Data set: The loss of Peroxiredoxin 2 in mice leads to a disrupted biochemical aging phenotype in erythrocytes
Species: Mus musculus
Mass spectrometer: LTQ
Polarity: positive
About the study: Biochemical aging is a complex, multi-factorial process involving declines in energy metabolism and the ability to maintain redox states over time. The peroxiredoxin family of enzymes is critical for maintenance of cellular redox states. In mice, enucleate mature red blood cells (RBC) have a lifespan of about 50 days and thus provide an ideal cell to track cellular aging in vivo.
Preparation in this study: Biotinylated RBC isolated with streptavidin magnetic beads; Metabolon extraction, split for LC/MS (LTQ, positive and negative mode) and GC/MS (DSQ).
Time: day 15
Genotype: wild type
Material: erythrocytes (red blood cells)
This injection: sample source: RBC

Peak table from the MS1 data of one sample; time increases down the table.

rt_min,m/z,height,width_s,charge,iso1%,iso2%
4.58,177.0,4.9e4,74,-,-,-
4.58,562.0,3.4e4,2,-,-,-
4.58,619.4,2.1e4,4,1,31,-
4.58,384.3,1.4e4,8,-,-,-
4.58,216.2,3.3e4,13,-,-,-
4.58,564.9,1.5e4,4,-,-,-
4.58,563.6,1.5e4,4,-,-,-
4.58,303.6,1.2e4,3,-,-,-
4.58,343.9,1.0e4,3,-,-,-
4.59,327.2,2.1e4,4,-,-,-
4.59,139.1,2.1e4,27,-,-,-
4.59,573.1,1.9e4,3,-,-,-
4.59,328.1,1.9e4,5,-,-,-
4.59,574.2,1.7e4,2,-,-,-
4.59,238.2,1.5e4,12,-,-,-
4.59,568.1,1.1e4,3,-,-,-
4.60,388.1,8.5e4,2,-,-,-
4.60,391.0,8.1e4,2,1,23,-
4.60,373.2,3.9e4,2,-,-,-
4.60,372.2,3.3e4,2,-,-,-
4.60,393.2,2.6e4,3,-,-,-
4.60,536.1,2.2e4,2,1,48,-
4.60,374.2,2.0e4,3,-,-,-
4.60,465.2,1.9e4,2,-,-,-
4.60,464.1,1.6e4,2,-,-,-
4.60,457.1,1.3e4,3,-,-,-
4.60,559.6,1.2e4,3,-,-,-
4.60,466.4,1.2e4,2,-,-,-
4.60,584.6,1.1e4,3,-,-,-
4.60,122.3,1.1e4,8,-,-,-
4.61,316.3,7.7e4,3,-,-,-
4.61,284.2,5.1e4,2,-,-,-
4.61,286.2,2.7e4,5,-,-,-
4.61,285.2,2.2e4,6,-,-,-
4.61,306.2,1.6e4,4,-,-,-
4.61,567.1,1.3e4,2,-,-,-
4.61,468.0,1.2e4,3,-,-,-
4.61,577.9,1.2e4,5,-,-,-
4.61,593.4,1.1e4,2,-,-,-
4.61,456.0,1.1e4,8,-,-,-
4.61,806.5,1.1e4,3,-,-,-
4.61,596.1,2.2e4,2,1,48,-
4.62,270.2,4.3e4,2,-,-,-
4.62,317.2,3.0e4,3,-,-,-
4.62,312.3,2.6e4,4,-,-,-
4.62,412.7,2.3e4,2,-,-,-
4.62,439.2,1.4e4,10,-,-,-
4.62,496.9,1.4e4,3,-,-,-
4.62,425.4,1.3e4,14,-,-,-
4.62,510.2,1.2e4,3,-,-,-
4.62,429.1,1.1e4,9,-,-,-
4.63,337.2,7.5e4,2,-,-,-
4.63,338.2,4.4e4,2,-,-,-
4.63,644.8,4.4e4,3,1,52,-
4.63,267.3,4.0e4,3,-,-,-
4.63,399.2,3.6e4,2,1,32,-
4.63,271.2,2.4e4,18,-,-,-
4.63,398.2,2.2e4,3,-,-,-
4.63,416.2,2.2e4,3,-,-,-
4.63,729.8,2.0e4,2,1,50,-
4.63,605.8,2.0e4,2,1,47,-
4.63,345.2,1.9e4,3,-,-,-
4.63,632.4,1.3e4,4,-,-,-
4.63,597.7,1.2e4,3,-,-,-
4.63,104.2,8.5e4,2,-,-,-
4.63,359.3,7.3e4,2,1,36,13
4.63,313.2,7.1e4,2,-,-,-
4.63,453.8,5.9e4,15,1,26,-
4.63,329.3,5.8e4,2,-,-,-
4.63,273.2,5.7e4,2,-,-,-
4.63,229.2,5.5e4,2,-,-,-
4.63,431.3,4.5e4,2,1,40,-
4.63,433.3,4.4e4,2,-,-,-
4.63,445.4,4.1e4,2,1,32,-
4.63,261.1,4.0e4,3,-,-,-
4.63,447.3,4.0e4,2,1,37,-
4.63,259.3,3.6e4,2,-,-,-
4.63,618.8,3.5e4,2,-,-,-
4.63,524.1,3.3e4,2,-,-,-
4.63,375.3,3.2e4,2,-,-,-
4.63,828.8,3.0e4,3,-,-,-
4.63,335.2,2.7e4,3,-,-,-
4.63,358.3,2.4e4,2,-,-,-
4.63,403.4,2.4e4,2,-,-,-
4.63,637.6,2.4e4,3,-,-,-
4.63,322.3,2.4e4,3,-,-,-
4.63,305.2,2.2e4,2,-,-,-
4.63,402.4,2.1e4,6,-,-,-
4.63,461.4,1.9e4,3,-,-,-
4.63,415.3,1.9e4,2,-,-,-
4.63,428.0,1.9e4,5,-,-,-
4.63,429.5,1.7e4,3,-,-,-
4.63,607.7,1.7e4,2,-,-,-
4.63,351.2,1.7e4,2,-,-,-
4.63,346.3,1.7e4,4,-,-,-
4.63,303.2,1.6e4,28,-,-,-
4.63,618.1,1.5e4,3,-,-,-
4.63,424.1,1.5e4,2,-,-,-
4.63,809.0,1.5e4,3,-,-,-
4.63,622.5,1.5e4,2,-,-,-
4.63,523.0,1.5e4,5,-,-,-
4.63,349.2,1.4e4,3,-,-,-
4.63,386.3,1.4e4,5,-,-,-
4.63,806.8,1.3e4,2,-,-,-
4.63,496.1,1.1e4,4,-,-,-
4.63,379.2,1.1e4,2,-,-,-
4.63,630.2,1.1e4,4,-,-,-
4.63,414.2,1.1e4,4,-,-,-
4.63,834.0,1.0e4,3,-,-,-
4.64,409.3,2.6e4,5,-,-,-
4.64,629.4,1.6e4,2,-,-,-
4.64,623.6,1.4e4,3,-,-,-
4.64,404.2,1.3e4,4,-,-,-
4.65,207.0,4.5e4,34,-,-,-
4.65,628.2,2.1e4,2,-,-,-
4.65,352.0,1.7e4,3,-,-,-
4.65,629.1,1.4e4,4,-,-,-
4.65,639.2,1.8e4,2,-,-,-
4.65,458.6,1.6e4,3,1,50,-
4.65,352.3,1.6e4,5,-,-,-
4.65,367.3,1.2e4,3,-,-,-
4.65,634.5,1.2e4,2,1,57,-
4.65,624.4,1.0e4,2,-,-,-
4.66,148.3,3.8e4,37,-,-,-
4.66,810.3,3.2e4,10,-,-,-
4.66,523.7,1.4e4,2,-,-,-
4.66,405.2,1.4e4,9,-,-,-
4.66,525.3,1.1e4,4,-,-,-
4.66,611.0,1.1e4,5,-,-,-
4.67,650.1,3.0e4,3,1,41,-
4.67,645.5,1.2e4,1,-,-,-
4.67,356.3,9.9e3,3,-,-,-
4.67,661.3,3.2e4,2,1,37,-
4.67,532.5,2.1e4,2,-,-,-
4.67,533.8,2.0e4,3,-,-,-
4.67,652.5,1.8e4,3,-,-,-
4.67,657.0,1.3e4,3,-,-,-
4.67,311.2,1.3e4,11,-,-,-
4.68,245.1,6.5e4,2,-,-,-
4.68,241.1,4.9e4,3,-,-,-
4.68,534.4,1.7e4,3,-,-,-
4.68,648.2,1.3e4,2,-,-,-
4.69,679.0,2.6e4,3,1,37,-
4.69,542.2,2.4e4,2,-,-,-
4.69,541.4,2.2e4,2,-,-,-
4.69,318.1,2.2e4,2,-,-,-
4.69,552.0,1.7e4,3,-,-,-
4.69,670.1,1.6e4,3,1,66,-
4.69,667.9,1.5e4,3,-,-,-
4.69,673.5,1.5e4,2,-,-,-
4.69,543.3,1.4e4,5,1,55,-
4.69,538.3,1.1e4,2,-,-,-
4.69,527.7,1.1e4,3,-,-,-
4.69,551.4,4.1e4,4,1,27,-
4.69,684.2,3.7e4,3,1,41,-
4.69,550.3,3.2e4,3,1,53,-
4.69,282.0,3.0e4,4,-,-,-
4.69,683.0,3.0e4,3,-,-,-
4.69,317.3,2.2e4,2,-,-,-
4.69,296.1,1.7e4,7,-,-,-
4.69,128.3,1.7e4,11,-,-,-
4.69,542.6,1.5e4,4,-,-,-
4.69,339.2,1.5e4,14,-,-,-
4.69,293.2,1.4e4,17,-,-,-
4.69,526.2,1.1e4,3,-,-,-
4.70,559.9,6.6e4,3,1,46,13
4.70,694.1,5.3e4,2,1,30,-
4.70,690.0,2.5e4,2,1,45,-
4.70,557.3,1.9e4,3,-,-,-
4.70,570.3,1.5e4,4,-,-,-
4.70,555.2,1.5e4,2,-,-,-
4.70,275.1,1.5e4,11,-,-,-
4.70,556.3,1.5e4,2,-,-,-
4.70,373.4,1.3e4,4,-,-,-
4.71,568.8,6.5e4,2,-,-,-
4.71,705.2,4.7e4,2,1,36,-
4.71,564.2,4.0e4,2,1,45,-
4.71,560.1,3.2e4,4,-,-,-
4.71,706.5,2.3e4,2,-,-,-
4.71,692.1,1.8e4,3,-,-,-
4.71,344.3,1.5e4,4,-,-,-
4.71,681.1,1.1e4,2,-,-,-
4.71,461.3,1.1e4,3,-,-,-
4.71,341.4,1.1e4,3,-,-,-
4.72,577.4,8.2e4,3,1,45,-
4.72,717.5,3.1e4,3,-,-,-
4.72,566.2,2.7e4,2,-,-,-
4.72,572.9,2.6e4,2,-,-,-
4.72,570.7,1.5e4,3,-,-,-
4.72,708.6,1.4e4,2,-,-,-
4.72,440.2,8.4e4,2,-,-,-
4.72,548.3,5.6e4,4,-,-,-
4.72,726.9,3.4e4,2,-,-,-
4.72,716.2,3.4e4,2,-,-,-
4.72,581.8,3.1e4,2,-,-,-
4.72,409.9,2.7e4,7,-,-,-
4.72,408.5,2.0e4,7,-,-,-
4.72,571.7,1.9e4,2,-,-,-
4.72,712.9,1.2e4,2,-,-,-
4.72,574.4,1.1e4,3,-,-,-
4.72,710.1,1.1e4,2,-,-,-
4.73,580.3,7.3e4,3,-,-,-
4.73,445.3,5.1e4,3,1,28,-
4.73,738.7,3.7e4,2,-,-,-
4.73,737.9,3.2e4,2,-,-,-
4.73,728.3,2.0e4,2,-,-,-
4.73,720.9,1.8e4,2,-,-,-
4.74,596.1,7.6e4,2,1,35,-
4.74,590.7,5.6e4,2,-,-,-
4.74,587.3,5.5e4,2,1,37,-
4.74,599.3,4.2e4,2,-,-,-
4.74,744.9,4.0e4,2,-,-,-
4.74,733.8,1.8e4,2,-,-,-
4.74,412.8,1.5e4,2,-,-,-
4.74,731.9,1.4e4,2,1,41,-
4.74,423.1,1.3e4,6,-,-,-
4.74,368.3,1.3e4,17,-,-,-
4.74,468.1,9.9e3,8,-,-,-
4.74,484.2,8.1e4,2,1,31,-
4.74,598.0,4.1e4,2,-,-,-
4.74,592.9,4.0e4,3,-,-,-
4.74,600.3,2.7e4,2,-,-,-
4.74,589.3,2.3e4,2,-,-,-
4.74,743.0,2.2e4,2,-,-,-
4.74,592.0,1.8e4,2,-,-,-
4.74,467.1,1.8e4,4,-,-,-
4.74,747.3,1.6e4,2,-,-,-
4.74,319.2,1.5e4,3,-,-,-
4.74,741.3,1.2e4,3,-,-,-
4.74,369.4,1.2e4,11,-,-,-
4.74,836.3,1.1e4,3,-,-,-
4.75,760.2,8.2e4,2,-,-,-
4.75,608.4,6.2e4,2,-,-,-
4.75,489.3,5.4e4,2,1,44,-
4.75,601.5,4.8e4,2,-,-,-
4.75,813.4,4.2e4,2,-,-,-
4.75,750.4,3.0e4,2,-,-,-
4.75,607.4,2.4e4,2,-,-,-
4.75,755.9,1.8e4,2,-,-,-
4.75,390.6,1.4e4,5,-,-,-
4.76,771.1,7.8e4,2,-,-,-
4.76,772.4,5.0e4,2,-,-,-
4.76,610.4,4.8e4,2,-,-,-
4.76,762.6,4.6e4,2,-,-,-
4.76,606.7,3.4e4,2,-,-,-
4.76,758.4,2.6e4,2,-,-,-
4.76,751.6,2.4e4,2,-,-,-
4.76,513.6,2.2e4,2,-,-,-
4.76,297.1,2.2e4,50,-,-,-
4.76,775.4,1.3e4,4,-,-,-
4.76,766.5,1.1e4,3,-,-,-
4.76,783.4,8.1e4,2,1,60,-
4.76,533.4,6.5e4,2,1,53,-
4.76,615.8,6.3e4,2,-,-,-
4.76,624.5,5.8e4,3,-,-,-
4.76,619.2,5.7e4,2,-,-,-
4.76,777.9,3.5e4,2,1,54,-
4.76,511.0,2.6e4,2,-,-,-
4.76,517.4,2.5e4,2,-,-,-
4.76,530.3,1.9e4,2,-,-,-
4.76,510.1,1.9e4,2,-,-,-
4.76,506.0,1.9e4,4,-,-,-
4.76,503.3,1.7e4,3,-,-,-
4.76,518.2,1.6e4,2,-,-,-
4.76,292.1,1.5e4,8,-,-,-
4.76,774.5,1.3e4,6,-,-,-
4.77,793.1,7.7e4,2,-,-,-
4.77,625.8,6.6e4,3,-,-,-
4.77,627.8,5.1e4,2,-,-,-
4.77,525.2,4.9e4,2,1,33,-
4.77,800.5,2.8e4,2,-,-,-
4.77,523.5,1.6e4,4,-,-,-
4.77,328.1,1.5e4,8,-,-,-
4.78,645.5,8.7e4,2,-,-,-
4.78,642.1,8.0e4,2,-,-,-
4.78,307.2,6.3e4,2,1,22,-
4.78,412.3,4.2e4,3,-,-,-
4.78,265.2,1.6e4,4,-,-,-
4.78,188.1,7.5e4,2,-,-,-
4.78,315.2,6.3e4,2,-,-,-
4.78,532.1,4.5e4,2,-,-,-
4.78,260.1,3.1e4,4,-,-,-
4.79,659.9,7.8e4,4,-,-,-
4.79,828.5,7.2e4,2,-,-,-
4.79,832.8,7.2e4,2,1,39,-
4.79,554.2,7.1e4,2,-,-,-
4.79,827.4,7.0e4,2,-,-,-
4.79,817.6,5.0e4,2,1,54,-
4.79,553.1,4.8e4,2,-,-,-
4.79,680.3,4.0e4,2,-,-,-
4.79,814.5,1.9e4,3,-,-,-
4.80,577.0,8.6e4,2,-,-,-
4.80,839.9,5.5e4,2,1,30,-
4.80,858.8,4.8e4,2,-,-,-
4.80,824.3,4.1e4,2,-,-,-
4.80,416.3,2.2e4,4,-,-,-
4.80,854.8,6.8e4,2,1,54,-
4.80,272.2,5.9e4,2,-,-,-
4.80,705.0,4.9e4,3,-,-,-
4.80,844.0,4.0e4,2,1,50,-
4.80,266.2,2.9e4,2,-,-,-
4.80,398.1,2.2e4,2,-,-,-
4.80,842.0,2.0e4,2,-,-,-
4.80,277.2,1.7e4,6,-,-,-
4.80,370.2,1.1e4,4,-,-,-
4.80,496.2,1.0e4,3,-,-,-
4.80,346.0,1.0e4,2,-,-,-
4.80,372.4,1.0e4,7,-,-,-
4.81,877.4,8.0e4,2,-,-,-
4.81,697.4,7.9e4,2,-,-,-
4.81,577.9,5.3e4,3,-,-,-
4.81,681.3,4.4e4,2,-,-,-
4.81,255.3,4.4e4,4,-,-,-
4.81,875.2,2.8e4,2,-,-,-
4.81,857.8,2.2e4,2,-,-,-
4.81,320.3,1.6e4,5,-,-,-
4.81,470.3,1.3e4,8,-,-,-
4.82,882.5,8.6e4,2,1,85,-
4.82,723.5,7.2e4,3,-,-,-
4.82,582.4,6.5e4,3,-,-,-
4.82,872.1,3.4e4,2,-,-,-
4.82,868.7,1.6e4,3,-,-,-
4.82,603.5,9.1e4,3,-,-,-
4.82,612.6,9.0e4,5,-,-,-
4.82,903.3,9.0e4,2,-,-,-
4.82,597.0,8.5e4,2,-,-,-
4.82,914.3,8.2e4,2,1,63,-
4.82,724.9,4.6e4,3,-,-,-
4.82,525.7,2.5e4,3,-,-,-
4.82,524.3,1.6e4,6,-,-,-
4.83,528.8,3.6e4,5,-,-,-
4.83,906.6,3.3e4,2,-,-,-
4.83,756.3,3.2e4,4,-,-,-
4.83,937.9,2.6e4,2,-,-,-
4.83,966.9,1.2e4,4,-,-,-
4.84,751.3,8.9e4,2,-,-,-
4.84,758.1,8.7e4,2,-,-,-
4.84,636.2,8.5e4,2,-,-,-
4.84,759.7,8.4e4,2,-,-,-
4.84,936.3,7.6e4,2,-,-,-
4.84,228.2,7.6e4,2,-,-,-
4.84,733.6,6.7e4,3,-,-,-
4.84,938.8,4.8e4,2,-,-,-
4.84,747.9,4.4e4,2,-,-,-
4.84,931.9,3.4e4,2,-,-,-
4.84,282.2,2.7e4,2,-,-,-
4.84,519.4,1.7e4,2,-,-,-
4.84,776.4,5.6e4,2,-,-,-
4.84,549.8,4.9e4,3,-,-,-
4.84,544.2,4.1e4,2,-,-,-
4.85,664.8,9.0e4,2,-,-,-
4.85,662.6,8.0e4,2,-,-,-
4.85,784.5,7.9e4,2,1,32,-
4.85,663.4,7.4e4,3,-,-,-
4.85,786.5,5.4e4,2,-,-,-
4.85,793.5,3.6e4,3,-,-,-
4.85,274.3,3.0e4,2,-,-,-
4.85,408.3,2.3e4,3,-,-,-
4.85,222.2,1.9e4,23,-,-,-
4.86,665.6,8.7e4,2,-,-,-
4.86,670.3,7.5e4,3,-,-,-
4.86,572.0,5.9e4,2,-,-,-
4.86,695.0,4.5e4,2,-,-,-
4.86,582.9,4.4e4,4,-,-,-
4.86,800.7,3.1e4,2,-,-,-
4.86,782.7,3.0e4,4,-,-,-
4.86,820.0,2.9e4,2,-,-,-
4.86,540.5,2.9e4,4,-,-,-
4.86,821.0,2.7e4,2,-,-,-
4.86,156.2,1.3e4,17,-,-,-
4.86,606.6,9.1e4,2,-,-,-
4.86,703.7,8.9e4,3,-,-,-
4.86,832.0,8.9e4,2,1,54,-
4.86,705.8,8.4e4,2,1,39,-
4.86,663.9,6.8e4,3,-,-,-
4.86,693.6,5.5e4,2,-,-,-
4.86,834.3,5.3e4,3,-,-,-
4.86,692.1,4.1e4,3,-,-,-
4.86,687.7,3.1e4,1,-,-,-
4.86,506.3,2.5e4,2,-,-,-
4.86,461.4,2.4e4,2,-,-,-
4.86,836.0,2.3e4,2,-,-,-
4.86,818.6,1.4e4,3,-,-,-
4.87,719.7,8.7e4,2,-,-,-
4.87,841.5,6.0e4,2,1,52,-
4.87,710.5,4.8e4,3,-,-,-
4.87,824.3,4.7e4,3,-,-,-
4.87,840.7,4.0e4,2,-,-,-
4.87,433.3,3.6e4,3,-,-,-
4.87,565.5,3.3e4,3,-,-,-
4.87,447.4,3.1e4,2,-,-,-
4.87,702.3,3.1e4,3,-,-,-
4.87,407.2,3.0e4,4,-,-,-
4.87,838.8,2.5e4,2,-,-,-
4.87,318.2,2.1e4,5,-,-,-
4.87,134.2,2.1e4,11,-,-,-
4.87,119.1,2.0e4,6,-,-,-
4.87,375.3,1.8e4,5,-,-,-
4.87,875.8,1.6e4,2,-,-,-
4.87,126.3,1.2e4,13,-,-,-
